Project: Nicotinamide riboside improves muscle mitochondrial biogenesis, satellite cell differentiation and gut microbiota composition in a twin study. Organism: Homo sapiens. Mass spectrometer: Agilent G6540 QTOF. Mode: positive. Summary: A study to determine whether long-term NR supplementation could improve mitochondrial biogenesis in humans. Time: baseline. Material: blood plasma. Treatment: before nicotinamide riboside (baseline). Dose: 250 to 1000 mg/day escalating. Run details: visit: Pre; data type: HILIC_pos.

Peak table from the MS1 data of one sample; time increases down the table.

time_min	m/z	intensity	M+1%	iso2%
0.11	200.199	4.6e2	-	-
0.12	149.116	4.0e2	-	-
0.13	280.241	5.2e2	-	-
0.14	337.326	6.3e2	-	-
0.14	334.307	6.2e2	-	-
0.14	228.232	6.1e2	-	-
0.15	256.174	6.8e2	-	-
0.15	172.099	5.6e2	-	-
0.15	347.315	5.2e2	-	-
0.16	153.102	4.8e2	-	-
0.18	300.204	7.4e2	-	-
0.18	408.331	5.4e2	-	-
0.18	202.181	4.1e2	-	-
0.19	199.132	1.0e3	-	-
0.19	251.155	4.7e2	-	-
0.20	169.087	4.5e2	-	-
0.21	210.160	8.2e2	-	-
0.21	223.217	7.3e2	-	-
0.21	382.377	5.9e2	-	-
0.21	74.096	5.4e2	-	-
0.21	297.241	5.4e2	-	-
0.21	435.179	4.7e2	-	-
0.21	542.427	4.0e2	-	-
0.22	243.211	7.0e2	-	-
0.22	142.122	5.9e2	-	-
0.22	155.118	5.4e2	-	-
0.23	280.237	4.8e2	-	-
0.24	139.050	7.4e2	-	-
0.24	239.084	6.6e2	-	-
0.24	147.985	6.2e2	-	-
0.24	309.299	5.8e2	-	-
0.25	272.231	6.5e2	-	-
0.25	454.374	5.4e2	-	-
0.25	125.071	4.9e2	-	-
0.25	178.123	4.2e2	-	-
0.26	337.328	7.2e2	-	-
0.26	675.677	6.5e2	-	-
0.26	294.254	5.5e2	-	-
0.27	372.275	6.1e2	-	-
0.27	230.177	5.0e2	-	-
0.27	356.077	4.3e2	-	-
0.28	152.116	8.0e2	-	-
0.28	312.156	6.6e2	-	-
0.28	347.316	6.3e2	-	-
0.28	410.347	5.1e2	-	-
0.28	354.338	4.8e2	-	-
0.28	112.039	4.4e2	-	-
0.29	136.049	5.2e2	-	-
0.30	462.321	5.2e2	-	-
0.30	79.989	4.2e2	-	-
0.30	172.170	4.1e2	-	-
0.30	392.288	4.0e2	-	-
0.31	209.161	6.7e2	-	-
0.31	211.171	4.8e2	-	-
0.31	199.179	4.6e2	-	-
0.31	396.355	4.2e2	-	-
0.31	369.346	4.2e2	-	-
0.32	242.222	8.8e2	-	-
0.32	74.097	4.5e2	-	-
0.32	267.171	4.2e2	-	-
0.33	199.130	9.3e2	-	-
0.33	645.495	6.1e2	-	-
0.33	364.307	5.1e2	-	-
0.33	185.129	4.6e2	-	-
0.34	440.383	6.0e2	-	-
0.34	398.375	4.5e2	-	-
0.35	351.330	9.7e2	-	-
0.35	226.121	6.2e2	-	-
0.35	429.338	5.4e2	-	-
0.35	243.208	5.3e2	-	-
0.35	288.254	5.1e2	-	-
0.35	107.070	4.7e2	-	-
0.35	172.098	4.7e2	-	-
0.36	202.179	7.3e2	-	-
0.37	358.091	7.5e2	-	-
0.37	352.322	5.9e2	-	-
0.37	659.514	5.7e2	-	-
0.38	133.077	6.2e2	-	-
0.38	145.078	5.2e2	-	-
0.38	208.170	5.2e2	-	-
0.38	337.327	4.7e2	-	-
0.38	174.128	4.1e2	-	-
0.38	290.106	4.1e2	-	-
0.39	203.063	8.7e2	-	-
0.42	1000.748	3.5e3	-	-
0.42	923.702	3.0e3	-	-
0.42	970.764	2.8e3	-	-
0.43	949.717	3.1e3	-	-
0.43	781.607	3.0e3	-	-
0.44	493.389	3.2e3	-	-
0.44	161.132	3.1e3	-	-
0.44	749.538	3.0e3	-	-
0.44	586.443	2.9e3	-	-
0.45	519.407	3.5e3	-	-
0.45	133.101	3.3e3	-	-
0.45	775.547	3.2e3	-	-
0.45	365.198	3.1e3	-	-
0.45	145.101	2.9e3	-	-
0.46	147.117	3.4e3	-	-
0.46	205.122	2.9e3	-	-
0.46	397.309	2.3e3	-	-
0.47	233.117	3.1e3	-	-
0.47	527.432	3.0e3	-	-
0.47	257.153	2.3e3	-	-
0.48	390.217	3.2e3	-	-
0.48	702.539	2.5e3	-	-
0.49	332.194	3.2e3	-	-
0.49	644.492	3.2e3	-	-
0.49	512.270	3.0e3	-	-
0.49	192.138	2.2e3	-	-
0.49	422.219	2.1e3	-	-
0.49	752.371	1.9e3	-	-
0.49	410.203	1.6e3	-	-
0.50	311.220	3.3e3	-	-
0.50	923.012	2.6e3	-	-
0.50	165.127	2.2e3	-	-
0.51	440.228	2.6e3	-	-
0.51	364.341	2.4e3	-	-
0.51	940.473	1.8e3	-	-
0.51	882.433	1.7e3	52	-
0.51	638.337	1.6e3	-	-
0.51	172.133	1.5e3	-	-
0.52	353.234	2.8e3	-	-
0.52	125.107	2.7e3	-	-
0.52	666.333	2.3e3	-	-
0.52	530.282	1.8e3	-	-
0.52	226.159	1.7e3	-	-
0.52	840.420	1.5e3	-	-
0.52	194.118	1.5e3	-	-
0.52	123.098	1.4e3	-	-
0.52	428.336	1.3e3	-	-
0.52	319.283	1.1e3	-	-
0.52	571.461	1.0e3	-	-
0.53	135.116	3.3e3	-	-
0.53	103.956	2.3e3	-	-
0.53	561.290	2.2e3	-	-
0.53	405.189	2.1e3	-	-
0.53	301.119	2.0e3	-	-
0.53	796.396	2.0e3	57	-
0.53	111.117	2.0e3	-	-
0.53	884.446	1.8e3	-	-
0.53	768.396	1.7e3	-	-
0.53	212.145	1.6e3	-	-
0.53	524.272	1.5e3	-	-
0.53	425.365	1.3e3	-	-
0.53	456.223	1.2e3	-	-
0.54	321.181	3.4e3	-	-
0.54	205.096	3.0e3	-	-
0.54	211.145	2.8e3	-	-
0.54	413.265	2.4e3	-	-
0.54	346.178	1.9e3	-	-
0.54	1028.525	1.8e3	-	-
0.54	926.459	1.8e3	64	-
0.54	898.460	1.7e3	69	-
0.54	148.112	1.7e3	-	-
0.54	428.262	1.6e3	-	-
0.54	364.306	1.5e3	-	-
0.54	1142.559	1.1e3	-	-
0.54	243.287	1.1e3	-	-
0.54	1026.510	1.0e3	-	-
0.54	896.447	9.6e2	-	-
0.55	407.203	3.4e3	-	-
0.55	257.222	3.4e3	-	-
0.55	284.295	3.2e3	-	-
0.55	402.248	2.6e3	-	-
0.55	308.294	2.3e3	-	-
0.55	453.258	2.2e3	32	-
0.55	165.091	1.9e3	-	-
0.55	142.087	1.8e3	-	-
0.55	1158.585	1.8e3	-	-
0.55	1014.509	1.5e3	63	-
0.55	312.325	1.4e3	-	-
0.55	383.209	1.4e3	-	-
0.55	170.119	1.2e3	-	-
0.55	1100.547	1.2e3	-	-
0.55	444.256	1.2e3	-	-
0.55	1144.570	1.0e3	-	-
0.56	151.094	2.9e3	-	-
0.56	139.122	1.4e3	-	-
0.56	162.127	1.4e3	-	-
0.56	1056.519	1.4e3	-	-
0.56	216.159	1.1e3	-	-
0.56	1274.634	1.0e3	-	-
0.56	955.476	8.0e2	-	-
0.57	202.087	3.1e3	-	-
0.57	453.396	1.1e3	-	-
0.58	242.176	2.6e3	-	-
0.58	97.065	1.8e3	-	-
0.58	354.181	1.3e3	-	-
0.58	237.121	1.0e3	-	-
0.58	478.199	8.9e2	-	-
0.59	290.176	2.8e3	-	-
0.59	350.230	1.5e3	-	-
0.59	647.235	1.2e3	-	-
0.59	158.117	1.0e3	-	-
0.59	615.245	8.6e2	-	-
0.59	678.329	8.4e2	-	-
0.59	391.341	7.3e2	-	-
0.60	349.140	3.0e3	-	-
0.60	581.239	2.5e3	-	-
0.60	390.200	1.9e3	-	-
0.60	417.233	1.8e3	-	-
0.60	579.149	1.5e3	-	-
0.60	707.490	1.0e3	-	-
0.60	331.130	9.7e2	-	-
0.60	469.255	8.3e2	-	-
0.60	862.434	6.4e2	-	-
0.60	1085.543	6.1e2	-	-
0.62	143.117	3.5e3	-	-
0.62	140.107	2.6e3	-	-
0.62	132.103	2.2e3	-	-
0.62	276.197	1.8e3	-	-
0.62	218.139	1.3e3	-	-
0.62	537.535	1.3e3	-	-
0.62	285.125	1.2e3	-	-
0.62	431.385	1.2e3	-	-
0.62	181.133	1.1e3	-	-
0.62	999.502	1.1e3	53	-
0.62	363.180	8.2e2	-	-
0.63	118.086	2.8e3	-	-
0.63	288.290	2.3e3	-	-
0.63	807.567	2.2e3	-	-
0.63	384.236	1.4e3	-	-
0.63	182.190	1.4e3	-	-
0.63	282.279	1.3e3	-	-
0.63	631.240	1.1e3	-	-
0.63	431.202	1.0e3	-	-
0.63	266.222	8.5e2	-	-
0.63	971.487	7.8e2	-	-
0.63	565.568	7.0e2	-	-
0.63	601.519	6.8e2	-	-
0.63	138.092	5.8e2	-	-
0.63	914.464	5.3e2	-	-
0.64	198.128	3.4e3	-	-
0.64	393.227	2.4e3	-	-
0.64	760.579	2.2e3	-	-
0.64	591.314	1.4e3	-	-
0.64	276.194	1.3e3	-	-
0.64	105.954	1.3e3	-	-
0.64	311.314	1.2e3	-	-
0.64	152.071	1.2e3	-	-
0.64	392.213	1.1e3	-	-
0.64	387.185	1.1e3	-	-
0.64	182.154	1.1e3	-	-
0.64	445.366	9.7e2	-	-
0.64	672.530	9.3e2	-	-
0.64	1064.532	6.4e2	-	-
0.65	902.699	3.0e3	-	-
0.65	169.097	2.3e3	-	-
0.65	873.655	2.1e3	-	-
0.65	900.683	1.8e3	81	-
0.65	178.159	1.7e3	-	-
0.65	458.240	1.4e3	-	-
0.65	226.217	1.2e3	-	-
0.65	203.064	8.4e2	-	-
0.65	649.248	7.2e2	-	-
0.65	156.108	7.1e2	-	-
0.67	892.679	2.3e3	51	-
0.67	908.672	1.8e3	-	-
0.69	166.064	1.2e3	-	-
0.70	212.149	2.5e3	-	-
0.71	1537.142	3.5e3	-	-
0.71	372.312	3.2e3	-	-
0.71	1523.113	2.6e3	-	-
0.71	398.328	2.3e3	-	-
0.71	682.406	2.1e3	-	-
0.71	316.213	1.6e3	-	-
0.71	404.293	9.9e2	-	-
0.71	400.796	9.1e2	-	-
0.72	752.544	3.0e3	-	-
0.72	724.526	2.8e3	-	-
0.72	168.124	8.4e2	-	-
0.72	926.684	7.8e2	-	-
0.73	377.773	2.2e3	-	-
0.73	726.540	1.9e3	62	-
0.73	894.616	1.4e3	-	-
0.73	896.629	1.3e3	65	-
0.73	924.666	1.1e3	-	-
0.73	942.675	7.0e2	-	-
0.74	894.552	3.0e3	-	-
0.74	726.474	2.5e3	-	-
0.74	401.773	2.2e3	-	-
0.74	300.201	2.0e3	-	-
0.74	397.772	2.0e3	-	-
0.74	123.095	1.0e3	-	-
0.74	928.600	9.2e2	-	-
0.74	914.642	8.6e2	71	-
0.74	922.650	8.2e2	-	-
0.74	940.662	7.0e2	-	-
0.74	142.159	6.5e2	-	-
0.75	714.473	2.6e3	48	-
0.75	670.443	1.5e3	-	-
0.75	411.786	1.5e3	-	-
0.75	942.577	1.2e3	59	63
0.75	912.626	1.1e3	69	-
0.75	239.149	1.1e3	-	-
0.75	658.447	8.7e2	-	-
0.75	710.473	8.7e2	-	-
0.75	206.139	8.5e2	-	-
0.75	243.287	8.0e2	-	-
0.76	244.191	3.1e3	-	-
0.76	330.264	3.0e3	28	-
0.76	398.779	2.4e3	54	-
0.76	389.776	2.2e3	52	-
0.76	701.462	2.0e3	-	-
0.76	399.785	1.6e3	-	-
0.76	1547.146	1.6e3	-	-
0.76	620.428	1.3e3	-	-
0.76	910.612	1.1e3	-	-
0.76	411.282	8.4e2	-	-
0.76	569.300	7.4e2	-	-
0.77	743.572	3.4e3	-	-
0.77	1545.163	2.9e3	-	-
0.77	1520.153	2.7e3	50	-
0.77	722.513	1.9e3	42	-
0.77	496.341	1.3e3	-	-
0.77	919.577	1.1e3	-	-
0.77	895.616	7.2e2	-	-
0.77	684.460	7.1e2	-	-
0.78	340.249	3.4e3	-	-
0.78	902.581	2.7e3	-	-
0.78	441.790	2.4e3	66	-
0.78	906.564	2.2e3	73	-
0.78	594.412	1.9e3	36	-
0.78	673.454	1.6e3	-	-
0.78	139.051	1.4e3	-	-
0.78	100.076	1.2e3	-	-
0.78	406.777	7.8e2	-	-
0.79	109.076	2.4e3	-	-
0.80	879.558	2.4e3	-	-
0.80	895.554	1.5e3	-	-
0.80	684.425	9.5e2	-	-
0.80	926.593	9.2e2	-	-
0.80	425.366	8.6e2	-	-
0.81	386.290	2.7e3	-	-
0.81	795.602	2.6e3	-	-
0.81	338.232	2.2e3	-	-
0.81	566.381	1.8e3	-	-
0.81	460.292	1.0e3	-	-
0.81	115.095	7.3e2	-	-
0.81	513.422	6.0e2	-	-
0.82	692.485	2.4e3	38	-
0.82	433.275	2.1e3	-	-
0.82	682.367	1.5e3	-	-
0.82	490.353	1.2e3	-	-
0.82	571.461	1.1e3	-	-
0.82	541.450	5.5e2	-	-
0.83	740.524	1.7e3	-	-
0.83	691.473	1.6e3	-	-
0.83	312.325	8.3e2	-	-
0.83	654.435	8.2e2	-	-
0.83	644.491	5.8e2	-	-
0.83	635.429	5.7e2	-	-
0.83	497.424	5.4e2	-	-
0.84	136.112	2.8e3	-	-
0.84	86.060	2.1e3	-	-
0.84	395.355	1.2e3	-	-
0.84	903.601	1.2e3	-	-
0.84	658.509	9.2e2	-	-
0.84	439.789	8.4e2	-	-
0.84	336.315	8.3e2	-	-
0.84	384.274	7.3e2	-	-
0.85	742.469	3.2e3	45	-
0.85	439.292	1.8e3	59	-
0.85	442.353	9.7e2	-	-
0.85	515.412	8.8e2	-	-
0.85	444.368	8.7e2	-	-
0.85	203.064	6.5e2	-	-
0.86	130.159	3.4e3	-	-
0.86	190.144	2.8e3	-	-
0.86	744.485	2.8e3	-	-
0.86	183.113	2.6e3	-	-
0.86	198.128	2.4e3	-	-
0.86	158.154	2.2e3	-	-
0.86	620.395	1.8e3	-	-
0.86	172.133	1.6e3	-	-
0.87	672.447	1.7e3	-	-
0.87	138.091	1.7e3	-	-
0.87	438.284	1.6e3	-	-
0.87	437.276	1.3e3	52	-
0.87	630.412	1.3e3	-	-
0.87	410.778	9.0e2	-	-
0.87	926.606	8.2e2	-	-
0.88	230.175	2.6e3	-	-
0.88	116.070	2.5e3	-	-
0.88	124.112	2.5e3	-	-
0.88	930.564	1.8e3	67	65
0.88	738.504	1.5e3	-	-
0.88	769.525	1.2e3	-	-
0.88	765.530	1.1e3	-	-
0.88	922.557	8.4e2	-	-
0.88	825.679	8.2e2	-	-
0.88	557.445	7.3e2	-	-
0.88	734.483	5.4e2	-	-
0.89	797.650	2.9e3	78	-
0.89	663.451	2.7e3	-	-
0.89	608.397	2.3e3	36	-
0.89	807.633	1.8e3	-	-
0.89	708.480	1.5e3	-	-
0.89	445.279	1.0e3	-	-
